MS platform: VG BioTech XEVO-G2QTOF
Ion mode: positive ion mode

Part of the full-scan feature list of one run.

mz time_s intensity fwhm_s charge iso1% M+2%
245.117 763 6.8e2 1 - - -
171.151 763 4.7e2 4 - - -
289.144 764 4.5e2 1 - - -
245.113 764 5.6e2 3 1 23 -
335.198 765 5.8e2 1 - - -
245.119 765 5.4e2 1 1 22 -
289.141 766 5.7e2 1 - - -
234.964 766 6.1e2 1 - - -
391.040 766 7.9e2 1 - - -
169.046 766 7.5e2 1 - - -
337.093 766 9.4e2 1 - - -
455.116 766 5.7e2 1 - - -
226.012 766 5.4e2 1 - - -
131.533 767 1.6e3 1 - - -
411.099 767 1.4e3 1 - - -
425.156 767 1.3e3 1 - - -
178.990 767 1.3e3 3 1 23 -
110.008 767 1.3e3 1 - - -
335.073 767 1.2e3 1 - - -
138.054 767 1.2e3 1 - - -
203.563 767 1.1e3 1 - - -
313.906 767 1.1e3 2 - - -
409.179 767 8.7e2 1 - - -
182.021 767 8.6e2 1 - - -
125.971 767 8.3e2 0 - - -
190.979 767 7.6e2 0 - - -
121.065 767 6.9e2 1 - - -
99.512 767 6.3e2 1 - - -
393.051 767 5.9e2 1 - - -
95.043 767 5.0e2 2 - - -
953.573 767 4.7e2 1 - - -
224.990 767 1.2e3 1 - - -
250.131 767 9.7e2 1 - - -
158.117 767 8.6e2 1 - - -
307.084 767 8.6e2 0 - - -
94.545 767 5.8e2 1 - - -
411.108 767 5.5e2 1 - - -
351.069 767 5.4e2 1 - - -
249.049 767 5.3e2 1 - - -
116.069 767 5.2e2 2 - - -
409.171 767 4.7e2 1 - - -
393.046 767 4.6e2 1 - - -
176.010 767 7.3e2 1 - - -
382.927 767 6.0e2 1 - - -
354.108 767 5.6e2 1 - - -
392.045 767 5.4e2 1 - - -
221.995 767 4.7e2 1 - - -
648.210 767 1.1e3 2 - - -
449.109 767 9.4e2 1 - - -
127.039 767 9.3e2 1 - - -
613.478 767 7.9e2 2 - - -
85.028 767 6.4e2 1 - - -
668.312 767 4.8e2 1 1 57 -
163.039 767 1.2e3 2 - - -
438.047 767 7.8e2 1 - - -
145.049 767 6.6e2 1 - - -
290.059 767 5.8e2 0 - - -
354.932 767 1.4e3 2 1 36 -
302.898 767 9.7e2 2 - - -
480.282 767 7.5e2 1 1 41 -
278.019 767 7.1e2 1 - - -
252.143 767 5.8e2 1 - - -
147.075 767 5.2e2 2 - - -
343.929 767 5.1e2 2 - - -
220.538 767 1.4e3 1 2 22 -
137.964 767 9.1e2 2 - - -
399.043 767 6.7e2 1 - - -
160.025 767 5.0e2 1 - - -
218.980 767 4.6e2 1 - - -
497.259 767 1.5e3 2 2 60 -
200.025 767 7.2e2 2 - - -
201.020 767 5.7e2 1 - - -
183.964 767 4.8e2 1 - - -
668.820 767 4.8e2 1 - - -
447.046 767 1.0e3 1 1 20 -
341.904 767 6.4e2 1 - - -
221.537 767 6.1e2 1 - - -
147.077 767 5.4e2 2 - - -
73.532 767 4.6e2 1 - - -
497.257 768 1.6e3 1 2 59 -
181.988 768 1.0e3 2 - - -
293.887 768 6.6e2 1 - - -
94.546 768 5.3e2 2 - - -
148.060 768 1.4e3 3 - - -
141.958 768 1.2e3 1 - - -
291.890 768 1.1e3 1 - - -
132.531 768 9.1e2 1 - - -
109.522 768 8.3e2 2 - - -
125.971 768 6.1e2 1 - - -
257.940 768 5.6e2 1 - - -
99.969 768 5.4e2 1 - - -
182.023 768 4.9e2 1 - - -
498.258 768 1.1e3 1 2 43 -
89.506 768 8.0e2 2 - - -
153.960 768 6.1e2 2 - - -
144.987 768 5.9e2 1 - - -
92.003 768 5.1e2 2 - - -
486.267 768 4.5e2 1 - - -
231.976 768 8.1e2 2 - - -
293.883 768 7.2e2 1 - - -
226.010 768 5.9e2 1 - - -
117.959 768 5.2e2 2 - - -
295.885 768 5.1e2 1 - - -
449.114 768 4.7e2 1 - - -
195.993 768 1.6e3 2 - - -
158.986 768 8.4e2 3 - - -
91.007 768 8.2e2 1 - - -
99.512 768 7.6e2 2 - - -
125.986 768 7.2e2 2 - - -
176.952 768 6.1e2 2 - - -
154.967 768 7.5e2 2 - - -
102.033 768 6.6e2 1 - - -
92.503 768 6.1e2 2 - - -
180.007 768 4.5e2 2 - - -
115.964 768 1.2e3 2 - - -
81.520 768 4.9e2 1 - - -
125.967 768 4.9e2 1 - - -
203.971 768 4.8e2 2 - - -
174.957 768 7.3e2 2 - - -
167.013 769 9.1e2 3 - - -
201.976 769 1.0e3 1 - - -
114.016 769 8.6e2 2 - - -
91.004 769 5.5e2 1 - - -
176.955 769 5.6e2 1 - - -
163.037 769 5.4e2 2 - - -
102.034 769 6.8e2 3 - - -
256.916 769 6.5e2 4 1 16 -
128.951 770 5.0e2 1 - - -
154.966 770 5.9e2 3 - - -
158.984 770 4.9e2 1 - - -
158.001 771 5.1e2 1 - - -
167.998 772 1.3e3 3 1 15 -
126.972 772 1.2e3 3 - - -
169.977 772 8.0e2 4 - - -
182.984 773 1.1e3 3 - - -
149.988 773 8.4e2 3 - - -
224.992 773 4.7e2 1 - - -
165.983 773 9.3e2 3 - - -
172.957 774 1.3e3 1 - - -
176.953 774 5.4e2 1 - - -
174.955 774 1.1e3 1 - - -
256.919 774 6.9e2 1 - - -
90.504 774 5.4e2 1 - - -
167.997 775 5.9e2 1 1 20 -
254.916 775 1.2e3 3 - - -
284.911 775 7.5e2 3 1 14 -
256.916 775 7.6e2 2 - - -
258.887 776 4.8e2 1 - - -
168.002 776 5.6e2 1 - - -
165.980 776 5.5e2 1 - - -
149.985 777 5.1e2 1 - - -
167.998 777 6.3e2 2 - - -
171.991 777 5.3e2 1 - - -
165.984 777 7.0e2 4 - - -
171.994 777 4.6e2 1 - - -
169.978 777 8.6e2 1 - - -
90.506 777 4.6e2 4 - - -
154.967 778 5.2e2 2 - - -
111.521 778 4.5e2 4 - - -
195.990 778 5.8e2 2 - - -
183.987 779 5.5e2 2 - - -
110.521 780 7.5e2 5 - - -
98.512 780 5.8e2 4 - - -
184.986 780 1.1e3 11 - - -
126.972 780 6.9e2 6 - - -
183.989 782 4.9e2 1 - - -
169.977 782 1.2e3 1 - - -
199.991 782 5.2e2 1 - - -
199.987 783 5.4e2 6 - - -
184.983 783 6.3e2 1 - - -
156.967 783 5.2e2 1 - - -
98.512 783 4.8e2 1 - - -
154.968 784 5.0e2 4 - - -
159.965 784 4.8e2 2 - - -
182.963 784 6.0e2 1 - - -
159.967 784 5.2e2 0 - - -
199.989 785 7.0e2 1 - - -
154.965 785 5.2e2 1 - - -
202.952 785 5.6e2 9 - - -
186.983 785 4.6e2 3 - - -
169.976 785 1.1e3 2 - - -
241.885 785 5.0e2 1 - - -
158.002 786 4.6e2 2 - - -
156.967 787 5.4e2 2 - - -
154.967 787 6.1e2 4 - - -
143.960 788 5.2e2 1 - - -
184.983 788 6.6e2 1 - - -
159.964 789 6.1e2 1 - - -
142.960 789 5.1e2 2 - - -
126.972 789 4.9e2 3 - - -
195.994 789 4.9e2 2 - - -
184.983 790 5.4e2 1 - - -
159.966 791 6.4e2 3 - - -
96.961 791 4.7e2 8 - - -
171.993 791 1.2e3 17 - - -
128.951 792 1.5e3 29 - - -
143.959 793 4.7e2 2 - - -
169.977 793 8.0e2 5 - - -
142.962 794 5.5e2 3 - - -
156.966 794 5.1e2 1 - - -
